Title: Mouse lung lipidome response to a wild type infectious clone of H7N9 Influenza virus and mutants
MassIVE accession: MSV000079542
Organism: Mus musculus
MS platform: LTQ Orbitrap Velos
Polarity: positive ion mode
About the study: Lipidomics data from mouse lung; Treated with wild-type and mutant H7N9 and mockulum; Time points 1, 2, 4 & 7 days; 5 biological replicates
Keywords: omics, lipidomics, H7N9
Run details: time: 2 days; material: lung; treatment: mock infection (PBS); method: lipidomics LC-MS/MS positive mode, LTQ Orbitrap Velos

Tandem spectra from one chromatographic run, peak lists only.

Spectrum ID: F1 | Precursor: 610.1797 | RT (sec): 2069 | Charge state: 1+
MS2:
[149.0439, 17], [167.0542, 3], [221.0829, 29], [225.0413, 3], [239.0933, 14], [266.9979, 4]
[281.0497, 17], [285.0080, 33], [299.0600, 20], [344.9748, 5], [355.0677, 100], [400.9824, 11]
[415.0340, 9], [418.9936, 7]

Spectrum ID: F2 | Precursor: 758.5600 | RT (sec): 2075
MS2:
[183.9812, 100], [281.0227, 31], [281.9842, 3], [341.0430, 5], [355.1673, 6], [415.1118, 3]
[429.0923, 20], [430.1406, 3], [502.4613, 2], [503.1311, 28], [504.1491, 4], [617.5734, 3]
[699.6069, 10], [740.6580, 9]

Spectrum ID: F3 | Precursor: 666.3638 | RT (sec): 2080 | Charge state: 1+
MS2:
[215.1415, 3], [223.0502, 5], [271.2043, 8], [279.1123, 10], [335.1746, 10], [433.1509, 8]
[453.1202, 10], [509.1814, 41], [565.2442, 11], [621.3062, 100]

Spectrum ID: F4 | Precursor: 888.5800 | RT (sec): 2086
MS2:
[455.3347, 30], [456.3605, 19], [681.7501, 11], [685.4824, 5], [703.6439, 100], [800.6018, 8]
[801.6168, 54], [825.5516, 8], [828.6844, 13], [829.6597, 15], [830.7352, 12], [856.5890, 5]
[870.6592, 26], [871.6311, 6]

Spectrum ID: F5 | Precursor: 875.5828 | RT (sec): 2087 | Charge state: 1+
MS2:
[615.7046, 8], [690.7397, 100], [770.6305, 8], [788.7051, 23], [789.4845, 18], [790.5558, 16]
[815.6150, 12], [816.7457, 10], [817.6155, 9], [830.5063, 12], [831.6520, 9], [857.2294, 9]
[857.8433, 14], [858.8367, 11]

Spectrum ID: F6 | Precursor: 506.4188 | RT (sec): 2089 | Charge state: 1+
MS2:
[155.0863, 10], [281.9723, 4], [303.0721, 3], [307.2399, 5], [329.2308, 4], [425.1627, 4]
[443.3302, 11], [446.3967, 6], [448.6559, 5], [461.3104, 100], [470.4479, 4], [488.3946, 20]
[489.3881, 11], [497.2017, 4]

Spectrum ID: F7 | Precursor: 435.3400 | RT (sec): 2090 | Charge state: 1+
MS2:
[127.0902, 53], [128.1512, 41], [141.1189, 58], [142.1361, 44], [276.1901, 39], [277.1540, 42]
[290.2141, 54], [291.2379, 49], [294.1945, 39], [295.2569, 59], [320.9145, 39], [322.9707, 100]
[324.9431, 38], [417.3708, 82]

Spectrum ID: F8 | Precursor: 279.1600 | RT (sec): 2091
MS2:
[123.0083, 4], [148.9568, 30], [166.9713, 9], [173.2148, 2], [204.9764, 100], [219.1383, 4]
[223.1451, 4], [233.2300, 5], [237.1669, 3], [243.2025, 8], [251.1741, 3], [261.1857, 25]
[262.1306, 2]

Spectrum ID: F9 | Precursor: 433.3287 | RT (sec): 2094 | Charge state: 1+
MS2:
[85.1066, 44], [99.0880, 25], [127.0739, 100], [141.0516, 97], [148.9636, 8], [166.9779, 5]
[274.2181, 10], [275.1352, 98], [289.0815, 87], [293.1960, 68], [307.1671, 50], [320.9619, 7]
[323.0071, 6], [377.1827, 3]

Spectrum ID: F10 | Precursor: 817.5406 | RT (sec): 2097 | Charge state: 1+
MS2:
[124.9991, 7], [163.1107, 10], [176.9917, 4], [184.0719, 100], [185.0752, 12], [195.0020, 11]
[219.1721, 16], [313.2711, 11], [336.1923, 5], [415.2154, 4], [433.2292, 8], [481.2272, 3]
[487.2212, 5], [505.2261, 6]

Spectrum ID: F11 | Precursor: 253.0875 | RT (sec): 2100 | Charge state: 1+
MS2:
[59.0762, 38], [95.0817, 4], [165.0315, 6], [169.0135, 7], [175.0867, 5], [193.0009, 20]
[194.9935, 51], [197.1028, 7], [207.1689, 7], [210.9346, 74], [217.1674, 27], [225.1234, 10]
[235.1425, 100], [235.8954, 4]

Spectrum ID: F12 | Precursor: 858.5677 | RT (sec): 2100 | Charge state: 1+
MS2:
[93.0689, 2], [120.9653, 18], [142.9465, 3], [174.9653, 2], [184.0717, 12], [207.9965, 100]
[443.2505, 3], [465.2362, 3], [487.2176, 6], [651.5291, 16], [673.5112, 40], [691.5137, 3]
[771.4833, 64]

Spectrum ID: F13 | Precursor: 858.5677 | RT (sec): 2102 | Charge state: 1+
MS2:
[208.0121, 6], [402.1970, 2], [651.5543, 18], [673.5349, 100], [760.6493, 7], [770.9100, 3]
[771.5265, 79], [772.4874, 2], [802.5104, 3], [822.4995, 2], [840.6941, 7]

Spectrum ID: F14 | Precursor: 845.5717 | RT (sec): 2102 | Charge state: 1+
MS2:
[120.9668, 4], [179.1053, 5], [184.0721, 48], [207.9732, 5], [217.1570, 13], [219.1727, 100]
[222.0116, 12], [226.0052, 4], [260.1682, 5], [291.0285, 4], [346.1727, 9], [540.2881, 4]
[655.2329, 5], [792.2906, 4]

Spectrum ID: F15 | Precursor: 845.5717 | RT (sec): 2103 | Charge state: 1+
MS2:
[217.2162, 13], [219.1759, 31], [346.1890, 15], [506.3965, 4], [507.3416, 6], [508.4522, 5]
[564.3570, 100], [576.4014, 11], [632.3083, 59], [660.6812, 35], [688.5040, 8], [771.5691, 5]
[786.3124, 6], [827.6707, 13]

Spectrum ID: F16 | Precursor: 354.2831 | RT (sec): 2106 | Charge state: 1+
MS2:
[103.0515, 100], [175.0260, 68], [267.0545, 3], [309.1610, 5], [336.3213, 10], [337.2349, 32]

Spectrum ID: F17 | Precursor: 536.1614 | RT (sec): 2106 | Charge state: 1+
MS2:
[149.0439, 72], [167.0542, 15], [221.0826, 13], [223.0621, 9], [225.0413, 10], [239.0932, 6]
[281.0493, 78], [299.0599, 100], [326.9633, 8], [341.0155, 9], [344.9740, 35], [359.0262, 14]
[415.0337, 18], [417.8547, 9]

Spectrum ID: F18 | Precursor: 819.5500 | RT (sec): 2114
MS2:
[339.3141, 6], [433.2971, 5], [457.3591, 4], [459.3532, 5], [481.3190, 28], [507.3400, 4]
[575.7255, 4], [602.3851, 6], [633.7489, 14], [634.6544, 100], [635.7754, 5], [800.7507, 5]
[801.6818, 21], [802.6245, 6]

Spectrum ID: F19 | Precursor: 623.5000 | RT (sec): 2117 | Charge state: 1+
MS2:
[313.2738, 100], [337.3043, 69], [339.3859, 17], [367.3341, 19], [510.3141, 20], [511.3202, 20]
[560.4758, 18], [563.3251, 29], [565.4973, 28], [566.3784, 19], [567.3646, 93], [578.5446, 18]
[605.5492, 81], [606.5308, 24]

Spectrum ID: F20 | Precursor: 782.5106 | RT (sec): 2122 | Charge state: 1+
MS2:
[124.9990, 5], [146.9809, 3], [184.0721, 100], [219.1728, 56], [260.1628, 26], [303.1684, 10]
[346.1740, 10]

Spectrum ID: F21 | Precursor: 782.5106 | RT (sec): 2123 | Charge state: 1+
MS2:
[184.0216, 30], [219.1648, 5], [244.0882, 3], [260.1097, 37], [303.1150, 8], [346.1233, 44]
[563.5605, 3], [564.3723, 100], [599.5507, 4], [641.5765, 8], [722.5383, 2], [723.5757, 19]
[764.5089, 5]

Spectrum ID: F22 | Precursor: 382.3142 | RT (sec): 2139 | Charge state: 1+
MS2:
[103.0454, 100], [175.0711, 44], [323.3692, 3], [324.2900, 3], [336.1693, 5], [337.3087, 15]
[338.2394, 3], [340.1345, 2], [346.4161, 5], [364.2818, 34], [365.3300, 9], [373.9232, 3]
[382.3105, 4]

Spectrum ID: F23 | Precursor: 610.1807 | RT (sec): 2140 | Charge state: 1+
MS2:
[149.0438, 18], [167.0546, 4], [221.0826, 26], [225.0418, 2], [239.0933, 14], [266.9969, 5]
[281.0491, 15], [285.0078, 34], [299.0599, 21], [344.9739, 6], [355.0673, 100], [400.9818, 12]
[415.0339, 9], [418.9926, 7]

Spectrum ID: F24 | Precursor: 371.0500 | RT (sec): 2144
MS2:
[128.9863, 14], [146.9891, 14], [195.1104, 31], [203.1030, 4], [241.1835, 19], [259.1788, 60]
[268.2957, 4], [269.0123, 3], [283.2003, 3], [295.0895, 12], [311.0395, 9], [329.0414, 100]
[353.0738, 26], [355.1204, 59]

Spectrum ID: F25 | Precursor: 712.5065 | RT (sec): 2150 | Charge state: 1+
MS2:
[375.3213, 21], [450.3833, 29], [475.0343, 21], [493.7088, 21], [550.4810, 20], [576.7513, 43]
[614.5601, 33], [649.6129, 32], [652.4625, 29], [667.5331, 43], [676.5470, 21], [682.8553, 26]
[694.6672, 100], [695.5096, 20]

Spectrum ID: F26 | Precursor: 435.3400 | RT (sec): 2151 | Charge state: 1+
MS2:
[95.0846, 3], [98.9577, 2], [98.9837, 100], [109.1005, 6], [123.1155, 4], [149.0224, 13]
[150.0257, 9], [151.0266, 3], [208.9513, 7], [210.9488, 15], [212.9441, 5], [322.9158, 3]
[335.7420, 3], [357.7777, 2]

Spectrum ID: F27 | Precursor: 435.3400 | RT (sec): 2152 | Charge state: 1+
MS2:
[85.0796, 52], [127.0639, 71], [128.0211, 54], [141.0207, 65], [142.0578, 52], [275.0820, 41]
[276.0959, 84], [277.1141, 100], [289.2157, 33], [290.1473, 89], [291.1338, 92], [309.1464, 29]
[322.9780, 63], [417.3696, 60]

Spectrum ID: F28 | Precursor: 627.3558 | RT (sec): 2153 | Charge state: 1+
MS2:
[194.9993, 14], [269.2649, 6], [339.3441, 2], [341.3468, 100], [343.2290, 3], [395.3710, 4]
[442.4445, 5], [497.3340, 2], [564.7427, 3], [567.5490, 4], [569.2876, 3], [608.7957, 3]
[609.5084, 6], [610.4438, 4]

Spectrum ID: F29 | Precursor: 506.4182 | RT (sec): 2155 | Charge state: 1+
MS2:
[155.1042, 14], [157.1197, 4], [409.3081, 5], [425.3880, 6], [430.1350, 5], [443.2323, 12]
[446.4580, 5], [461.3304, 100], [462.4295, 5], [464.2602, 4], [470.1790, 5], [487.7521, 5]
[488.4388, 25], [489.3372, 8]

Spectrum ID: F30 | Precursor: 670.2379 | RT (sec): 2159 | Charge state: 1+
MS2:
[207.0444, 6], [223.0411, 13], [355.1022, 100], [369.1860, 6], [371.1360, 83], [407.1519, 6]
[429.1700, 6], [445.1279, 43], [463.2131, 12], [571.4396, 7], [577.2410, 7], [592.3545, 11]
[593.1995, 93], [607.1678, 24]

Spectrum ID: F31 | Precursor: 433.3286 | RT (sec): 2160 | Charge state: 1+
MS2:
[99.0929, 16], [127.0748, 70], [141.0986, 65], [149.0099, 10], [275.0680, 87], [287.7799, 2]
[289.1264, 100], [293.1630, 24], [307.1965, 24], [320.9344, 3], [322.9963, 2]

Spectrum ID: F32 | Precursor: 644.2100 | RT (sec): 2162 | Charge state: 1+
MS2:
[223.0280, 7], [225.0037, 4], [355.0398, 12], [356.1176, 6], [357.0659, 19], [371.0804, 16]
[372.0996, 11], [373.0783, 29], [445.1414, 7], [446.1284, 5], [447.1062, 17], [579.0418, 7]
[595.0903, 100], [609.1986, 15]

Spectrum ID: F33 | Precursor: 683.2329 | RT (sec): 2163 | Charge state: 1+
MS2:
[427.3610, 17], [429.2434, 16], [489.2580, 16], [498.4229, 38], [585.6913, 15], [619.5909, 17]
[620.7451, 18], [623.0530, 24], [624.3522, 34], [637.6973, 18], [638.5002, 100], [664.4841, 20]
[665.4976, 60], [666.1811, 19]

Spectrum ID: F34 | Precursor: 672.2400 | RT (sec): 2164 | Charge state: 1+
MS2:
[223.0095, 13], [355.0106, 42], [356.0568, 28], [357.0310, 67], [371.0698, 40], [372.1089, 24]
[373.0830, 51], [445.2007, 11], [446.1262, 8], [447.1281, 38], [579.1057, 9], [594.6472, 29]
[595.2657, 100], [609.1833, 22]

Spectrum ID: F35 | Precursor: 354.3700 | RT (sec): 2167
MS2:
[103.0658, 100], [175.0764, 72], [266.9306, 16], [309.2178, 4], [336.2629, 10], [337.2183, 40]

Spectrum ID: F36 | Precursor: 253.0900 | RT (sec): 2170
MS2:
[97.1216, 5], [135.0483, 5], [141.1537, 5], [151.1008, 5], [168.9954, 9], [177.1595, 5]
[193.1252, 16], [195.0663, 83], [197.1002, 7], [207.1614, 10], [210.9917, 95], [217.2226, 23]
[235.1198, 100], [235.8311, 15]

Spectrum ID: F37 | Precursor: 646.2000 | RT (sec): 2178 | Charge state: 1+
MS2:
[225.0109, 10], [357.0834, 16], [359.0598, 12], [373.1107, 23], [374.1005, 10], [375.0891, 19]
[447.1797, 10], [448.1008, 7], [449.1314, 10], [581.1542, 7], [597.0703, 100], [611.1619, 23]
[627.5484, 8], [628.5199, 14]

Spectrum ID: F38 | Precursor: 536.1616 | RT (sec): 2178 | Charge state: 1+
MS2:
[149.0439, 71], [167.0543, 16], [221.0827, 14], [223.0619, 10], [225.0415, 9], [239.0932, 7]
[281.0494, 77], [299.0599, 100], [326.9635, 9], [341.0156, 9], [344.9740, 36], [359.0260, 13]
[415.0344, 20], [417.8543, 10]

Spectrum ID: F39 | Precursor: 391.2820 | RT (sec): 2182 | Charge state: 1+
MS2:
[113.0540, 36], [148.9521, 100], [166.9495, 19], [261.0022, 25], [279.1003, 99], [373.2607, 8]

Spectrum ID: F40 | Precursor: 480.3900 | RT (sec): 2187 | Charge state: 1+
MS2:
[90.1106, 7], [100.1116, 26], [121.0227, 8], [142.0030, 7], [145.8809, 6], [164.9173, 6]
[174.1476, 40], [184.0723, 100], [193.0823, 8], [200.9403, 7], [267.2999, 7], [471.5379, 7]

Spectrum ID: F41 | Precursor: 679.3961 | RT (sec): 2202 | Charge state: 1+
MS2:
[173.1465, 5], [184.0723, 31], [225.0659, 24], [225.9027, 5], [229.0977, 15], [234.9128, 5]
[239.0813, 20], [337.1893, 9], [398.1664, 5], [415.1762, 29], [455.7577, 4], [501.5185, 4]
[603.8807, 5], [621.3425, 100]

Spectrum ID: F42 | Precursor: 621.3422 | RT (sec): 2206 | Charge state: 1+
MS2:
[161.1019, 4], [172.9784, 3], [224.9973, 15], [229.0480, 8], [239.0251, 14], [281.0772, 4]
[295.1228, 3], [337.1414, 14], [351.1836, 4], [415.1734, 100], [416.1369, 4], [509.1929, 5]
[565.2902, 28]

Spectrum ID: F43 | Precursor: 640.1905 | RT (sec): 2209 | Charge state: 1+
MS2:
[281.0216, 100], [297.0315, 84], [299.0033, 19], [355.0722, 63], [373.0226, 21], [577.6787, 14]
[582.4801, 19], [583.3400, 67], [584.2634, 11], [594.5804, 24], [595.3370, 55], [621.7138, 13]
[622.4458, 27], [623.5886, 11]

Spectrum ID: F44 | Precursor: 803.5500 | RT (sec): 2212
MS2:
[203.0632, 7], [204.0997, 5], [219.0814, 100], [220.0577, 80], [221.1210, 22], [561.2563, 4]
[562.1505, 3], [617.8745, 5], [618.6383, 3], [729.5686, 6], [730.4513, 15], [784.6337, 4]
[785.7776, 19], [786.5344, 64]

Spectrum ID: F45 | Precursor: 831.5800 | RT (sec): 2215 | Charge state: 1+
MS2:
[184.1248, 5], [203.0687, 9], [204.0530, 6], [219.0825, 100], [220.0766, 71], [221.1135, 12]
[637.4154, 28], [645.5837, 4], [646.6545, 5], [743.6235, 4], [771.7089, 7], [772.5658, 3]
[786.6141, 4], [813.7574, 8]

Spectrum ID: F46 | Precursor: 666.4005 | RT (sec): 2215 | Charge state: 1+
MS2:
[184.0719, 2], [215.1411, 3], [223.0501, 6], [271.2036, 7], [279.1127, 10], [335.1750, 9]
[433.1511, 11], [453.1200, 11], [509.1816, 44], [565.2438, 9], [621.3061, 100]

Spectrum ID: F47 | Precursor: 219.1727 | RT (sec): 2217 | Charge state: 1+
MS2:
[119.1320, 4], [121.0812, 8], [133.1700, 19], [135.1415, 13], [139.0473, 7], [145.0851, 47]
[148.9817, 24], [158.9998, 11], [161.1582, 3], [174.0140, 10], [177.9515, 5], [201.0587, 100]
[202.1372, 31], [203.1605, 71]

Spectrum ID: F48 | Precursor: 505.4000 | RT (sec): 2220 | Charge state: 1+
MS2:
[281.1359, 16], [283.1398, 19], [341.1032, 12], [417.1783, 11], [431.3478, 10], [442.2608, 13]
[445.4261, 30], [447.1902, 32], [459.4721, 35], [460.3446, 77], [461.4012, 13], [469.5211, 17]
[487.3782, 100], [488.3251, 39]

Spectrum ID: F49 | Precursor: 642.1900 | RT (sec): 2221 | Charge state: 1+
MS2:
[281.0427, 42], [282.0606, 18], [283.1342, 21], [297.1548, 28], [298.2617, 24], [299.1523, 40]
[355.1513, 40], [371.1481, 31], [373.1371, 15], [445.2311, 15], [593.0765, 47], [596.9672, 100]
[623.5023, 24], [624.3783, 27]

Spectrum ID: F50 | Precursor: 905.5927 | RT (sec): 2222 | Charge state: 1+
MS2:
[283.0261, 9], [429.1624, 7], [599.5300, 26], [600.5438, 100], [645.5760, 42], [765.5280, 75]
[766.4677, 11], [818.6122, 6], [819.5778, 8], [845.6381, 5], [847.1344, 5], [860.6074, 6]
[887.4595, 14], [888.5981, 7]

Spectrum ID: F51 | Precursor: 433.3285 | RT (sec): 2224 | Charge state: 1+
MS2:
[85.0920, 23], [99.0619, 11], [127.0919, 40], [141.0522, 46], [149.0475, 18], [275.0887, 100]
[289.1472, 78], [293.1619, 14], [307.2586, 14], [320.9880, 4], [322.9894, 2]

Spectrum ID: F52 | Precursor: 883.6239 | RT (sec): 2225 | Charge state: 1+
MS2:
[446.2544, 22], [447.2105, 18], [621.7051, 15], [622.6620, 16], [623.5331, 100], [664.4497, 32]
[665.3783, 68], [698.5675, 17], [765.6390, 36], [796.5753, 58], [823.5796, 25], [825.5751, 13]
[842.5984, 78], [865.8344, 21]

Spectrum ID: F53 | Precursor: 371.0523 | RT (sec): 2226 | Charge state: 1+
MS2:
[128.9645, 6], [146.9534, 6], [194.9449, 25], [241.0766, 8], [259.1100, 27], [268.7121, 5]
[294.9608, 11], [311.0584, 8], [312.9937, 3], [325.2631, 3], [326.2372, 3], [328.9943, 100]
[353.0014, 28], [355.0261, 40]

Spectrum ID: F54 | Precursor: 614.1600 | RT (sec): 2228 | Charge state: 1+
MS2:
[281.0419, 10], [282.1370, 8], [283.0767, 8], [297.1954, 9], [298.1489, 6], [299.0554, 20]
[355.2122, 6], [357.1646, 28], [358.0778, 13], [359.1744, 9], [551.5101, 10], [595.5725, 14]
[596.9690, 100], [597.6008, 20]

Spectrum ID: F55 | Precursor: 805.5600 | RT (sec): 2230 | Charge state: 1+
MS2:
[152.0057, 27], [219.1729, 21], [241.1548, 20], [370.1717, 100], [588.3371, 68]

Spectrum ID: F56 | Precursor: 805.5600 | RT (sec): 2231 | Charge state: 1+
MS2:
[219.0981, 2], [241.0886, 8], [370.1451, 53], [588.3672, 100], [589.0359, 4]

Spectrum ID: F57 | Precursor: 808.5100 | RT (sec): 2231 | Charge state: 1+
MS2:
[152.0056, 13], [153.0097, 1], [184.0722, 1], [219.1728, 7], [220.1760, 4], [241.1547, 7]
[242.1580, 4], [370.1715, 27], [371.1747, 22], [372.1771, 5], [588.3367, 8], [589.3403, 20]
[590.3434, 9], [808.5086, 100]

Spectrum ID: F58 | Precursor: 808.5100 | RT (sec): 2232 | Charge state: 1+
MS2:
[241.0698, 7], [242.0961, 4], [370.1527, 44], [371.1617, 35], [372.1443, 6], [588.4144, 43]
[589.3890, 100], [590.3566, 31]

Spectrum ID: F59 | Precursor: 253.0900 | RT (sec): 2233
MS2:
[123.0539, 4], [151.0626, 5], [165.0348, 5], [169.0000, 9], [189.0539, 4], [193.0359, 8]
[194.9556, 55], [197.0584, 9], [207.1395, 10], [211.0057, 77], [217.1626, 20], [225.1754, 4]
[235.1317, 100], [236.2559, 4]

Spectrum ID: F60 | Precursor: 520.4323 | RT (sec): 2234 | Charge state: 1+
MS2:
[197.0906, 12], [390.3021, 6], [419.2871, 11], [433.4217, 6], [439.3764, 9], [457.3939, 22]
[460.4673, 9], [462.4161, 8], [475.2887, 100], [485.3836, 7], [501.7406, 11], [502.4621, 86]
[503.3925, 48], [504.2551, 6]

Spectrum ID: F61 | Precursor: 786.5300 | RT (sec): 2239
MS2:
[183.9948, 70], [311.2756, 8], [339.3208, 10], [350.2155, 8], [568.4498, 10], [575.5730, 12]
[579.5907, 6], [593.6084, 13], [601.6486, 100], [645.7258, 10], [727.5886, 9], [728.6427, 8]
[750.4807, 7], [768.5953, 29]

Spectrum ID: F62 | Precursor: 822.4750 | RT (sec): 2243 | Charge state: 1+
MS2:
[184.0181, 18], [483.2650, 17], [550.6718, 20], [586.4233, 45], [588.4944, 16], [604.3273, 100]
[637.5406, 98], [649.6954, 17], [762.5442, 17], [763.5238, 15], [766.5427, 80], [777.5278, 20]
[803.7014, 17], [804.5989, 75]

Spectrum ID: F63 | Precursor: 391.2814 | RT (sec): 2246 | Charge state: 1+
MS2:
[113.0765, 35], [148.9835, 100], [166.9828, 22], [261.0375, 24], [279.1148, 96], [279.9845, 3]
[373.3064, 8]

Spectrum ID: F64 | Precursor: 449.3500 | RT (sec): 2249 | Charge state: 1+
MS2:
[141.0555, 80], [142.0685, 66], [143.0840, 17], [288.9872, 31], [290.1561, 68], [291.2028, 56]
[307.2092, 27], [308.2086, 99], [309.1840, 100], [313.3492, 19], [393.1042, 22], [404.3005, 13]
[431.2751, 44], [433.2306, 12]

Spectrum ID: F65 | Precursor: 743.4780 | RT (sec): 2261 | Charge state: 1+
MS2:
[194.9373, 95], [413.2437, 3], [487.3010, 4], [549.5271, 72], [571.4968, 100], [589.5707, 10]
[645.5179, 2], [725.4542, 2]

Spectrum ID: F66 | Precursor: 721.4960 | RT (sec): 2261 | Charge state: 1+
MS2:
[100.1116, 11], [134.0909, 2], [135.0892, 2], [177.8874, 2], [184.0719, 100], [185.0759, 13]
[359.1251, 2], [449.3109, 2]

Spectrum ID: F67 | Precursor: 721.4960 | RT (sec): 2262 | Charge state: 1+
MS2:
[184.0080, 100], [185.1039, 21], [536.4757, 22], [549.5208, 12], [578.5228, 34], [595.5811, 39]
[622.4075, 23], [623.5624, 19], [661.5469, 13], [662.5309, 17], [663.4476, 17], [665.4526, 19]
[703.5726, 72], [704.5269, 17]

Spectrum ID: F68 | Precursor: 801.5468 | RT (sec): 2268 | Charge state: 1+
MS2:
[203.0999, 6], [219.0988, 100], [219.8996, 3], [560.3299, 3], [616.1772, 3], [728.3551, 11]
[783.8524, 14], [784.5626, 33]

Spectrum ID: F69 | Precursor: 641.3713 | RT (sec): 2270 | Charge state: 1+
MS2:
[195.0255, 100], [281.1427, 12], [282.1815, 7], [297.1930, 7], [355.3666, 4], [456.4594, 7]
[578.4004, 8], [581.3439, 5], [583.4249, 7], [595.4988, 8], [596.3466, 11], [606.5453, 6]
[623.5350, 27], [624.4242, 10]

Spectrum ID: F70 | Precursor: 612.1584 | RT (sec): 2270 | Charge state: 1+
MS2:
[149.0438, 29], [221.0828, 27], [223.0627, 48], [225.0413, 38], [281.0495, 72], [285.0079, 56]
[286.0063, 12], [287.0056, 23], [299.0600, 100], [301.0567, 12], [355.0677, 85], [356.0686, 14]
[357.0654, 32], [402.9786, 12]

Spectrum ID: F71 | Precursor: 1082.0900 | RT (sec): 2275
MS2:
[573.1469, 19], [601.0839, 60], [766.6230, 3], [803.6290, 2], [951.4127, 3], [996.5414, 2]
[997.6130, 2], [1064.1412, 18], [1065.0948, 100], [1066.3502, 2]

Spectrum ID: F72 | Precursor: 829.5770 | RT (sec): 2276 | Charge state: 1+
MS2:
[183.9689, 9], [203.0672, 12], [219.0955, 100], [525.2636, 5], [644.6443, 22], [728.4666, 6]
[742.3275, 12], [769.6931, 10], [770.5297, 10], [771.6644, 5], [784.6232, 4], [810.5802, 5]
[811.6201, 21], [812.7227, 4]

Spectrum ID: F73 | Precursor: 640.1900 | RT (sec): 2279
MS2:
[133.8932, 48], [185.0088, 46], [281.0452, 66], [583.2479, 100], [594.8625, 53], [613.4250, 54]

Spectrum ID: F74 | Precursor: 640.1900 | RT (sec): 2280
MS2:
[281.1240, 63], [297.2002, 62], [355.1602, 47], [373.0479, 26], [455.3588, 79], [559.6724, 26]
[577.6063, 67], [582.5731, 43], [583.3859, 34], [594.5794, 49], [595.3964, 50], [621.5315, 49]
[622.5086, 100], [623.6213, 55]

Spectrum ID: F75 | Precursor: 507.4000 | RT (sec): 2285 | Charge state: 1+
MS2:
[155.1583, 7], [225.0031, 9], [253.1375, 11], [307.2144, 6], [433.4380, 7], [447.2935, 18]
[448.3937, 19], [449.3976, 6], [461.3975, 14], [462.3359, 65], [471.4983, 13], [477.4736, 7]
[489.4511, 100], [490.3802, 9]

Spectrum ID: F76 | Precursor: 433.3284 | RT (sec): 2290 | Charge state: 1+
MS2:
[85.1132, 20], [99.0893, 9], [127.0263, 32], [141.0502, 47], [148.9426, 44], [275.0722, 100]
[289.0686, 90], [293.0918, 13], [307.1101, 15], [320.9853, 11], [322.8990, 7], [415.3746, 3]

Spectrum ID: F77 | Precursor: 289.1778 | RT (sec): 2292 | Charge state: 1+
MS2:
[106.1269, 23], [107.1130, 11], [109.1025, 8], [163.1096, 7], [177.0576, 7], [179.1068, 8]
[217.2195, 7], [225.0490, 7], [229.0645, 15], [230.1456, 8], [233.1006, 7], [244.2132, 14]
[271.1934, 100], [272.2192, 20]

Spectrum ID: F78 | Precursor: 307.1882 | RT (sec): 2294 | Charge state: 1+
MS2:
[85.0907, 24], [99.1031, 11], [141.1371, 27], [148.9898, 100], [166.9684, 47], [251.0842, 2]
[271.2017, 2], [289.2160, 29]

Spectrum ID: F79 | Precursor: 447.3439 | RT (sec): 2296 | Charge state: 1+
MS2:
[85.0928, 26], [99.0832, 21], [141.0768, 96], [148.9856, 5], [167.0894, 3], [289.0788, 100]
[307.1589, 69]

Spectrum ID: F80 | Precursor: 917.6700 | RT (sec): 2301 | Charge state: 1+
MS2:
[469.3519, 56], [470.3121, 100], [471.3232, 64], [832.6764, 2], [899.6350, 2]

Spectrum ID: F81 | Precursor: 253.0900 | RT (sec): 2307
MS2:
[123.0341, 3], [151.1112, 6], [153.1145, 6], [168.9775, 9], [175.0882, 5], [177.2014, 5]
[193.0460, 14], [194.9916, 82], [197.0858, 9], [207.2510, 11], [210.9749, 78], [217.1381, 21]
[235.1721, 100], [236.1472, 9]

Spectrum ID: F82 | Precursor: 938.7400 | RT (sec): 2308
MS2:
[617.3552, 17], [624.2090, 16], [654.5604, 23], [753.5895, 71], [756.6995, 23], [792.7384, 46]
[793.5675, 55], [851.6217, 65], [878.8309, 42], [879.5724, 22], [880.6451, 50], [881.4210, 16]
[920.6636, 100], [921.6776, 19]

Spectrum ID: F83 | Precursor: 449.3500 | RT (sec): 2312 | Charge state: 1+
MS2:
[99.0756, 31], [141.0172, 85], [142.1194, 83], [143.0831, 19], [289.1346, 37], [290.1171, 100]
[291.0986, 96], [307.1105, 13], [308.1278, 40], [309.1617, 47], [313.2315, 4], [393.0978, 3]
[431.2884, 11], [433.2451, 3]

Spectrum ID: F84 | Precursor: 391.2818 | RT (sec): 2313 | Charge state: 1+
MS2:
[71.1032, 13], [113.1046, 28], [148.9775, 97], [167.0075, 24], [260.9947, 20], [279.1320, 100]
[373.3370, 7]

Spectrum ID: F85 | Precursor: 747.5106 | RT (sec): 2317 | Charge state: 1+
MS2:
[184.0719, 100], [185.0757, 13], [463.2162, 4]

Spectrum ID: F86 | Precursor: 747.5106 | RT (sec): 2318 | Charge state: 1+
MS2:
[183.9515, 76], [184.9477, 8], [313.3032, 9], [463.3220, 13], [469.3598, 20], [491.3769, 11]
[575.5297, 100], [606.6417, 21], [649.5187, 28], [688.6361, 18], [691.5017, 8], [711.7273, 14]
[729.5665, 48], [730.5663, 32]

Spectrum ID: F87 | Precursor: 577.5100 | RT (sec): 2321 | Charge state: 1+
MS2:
[137.0507, 20], [149.0881, 24], [163.1573, 21], [239.1957, 45], [240.1982, 64], [246.1592, 32]
[263.1646, 63], [264.1783, 82], [265.2070, 70], [319.3347, 46], [320.2526, 100], [321.2481, 78]
[503.6050, 38], [559.5447, 63]

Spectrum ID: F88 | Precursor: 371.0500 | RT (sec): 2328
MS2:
[111.1254, 3], [129.0211, 10], [146.9902, 11], [195.0042, 24], [203.0783, 4], [241.1310, 13]
[259.1448, 41], [295.0798, 13], [311.1100, 8], [325.3651, 4], [328.9868, 100], [352.2522, 3]
[353.2107, 22], [355.0970, 54]

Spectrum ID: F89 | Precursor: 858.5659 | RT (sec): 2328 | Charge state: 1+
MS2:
[110.0209, 6], [120.9654, 18], [184.0722, 25], [207.9967, 100], [283.0174, 4], [473.8285, 4]
[487.2180, 8], [565.7357, 3], [576.4758, 3], [651.5299, 18], [673.5117, 43], [691.5149, 3]
[771.4805, 46], [784.3568, 4]

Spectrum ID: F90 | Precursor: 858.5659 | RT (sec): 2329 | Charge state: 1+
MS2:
[207.9417, 9], [283.0031, 3], [341.3228, 3], [598.4656, 6], [599.6512, 5], [651.5093, 9]
[673.5950, 100], [760.5714, 5], [770.7703, 4], [771.5330, 85], [784.4612, 3], [798.7974, 4]
[840.6323, 12], [841.4237, 3]

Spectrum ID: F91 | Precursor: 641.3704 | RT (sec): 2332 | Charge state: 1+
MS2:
[194.9554, 100], [196.0081, 25], [297.1343, 8], [339.0017, 9], [369.3563, 7], [371.1319, 10]
[470.4894, 8], [561.6718, 11], [584.5357, 11], [593.1511, 12], [597.5280, 12], [623.6716, 9]
[624.5383, 32], [625.5252, 20]
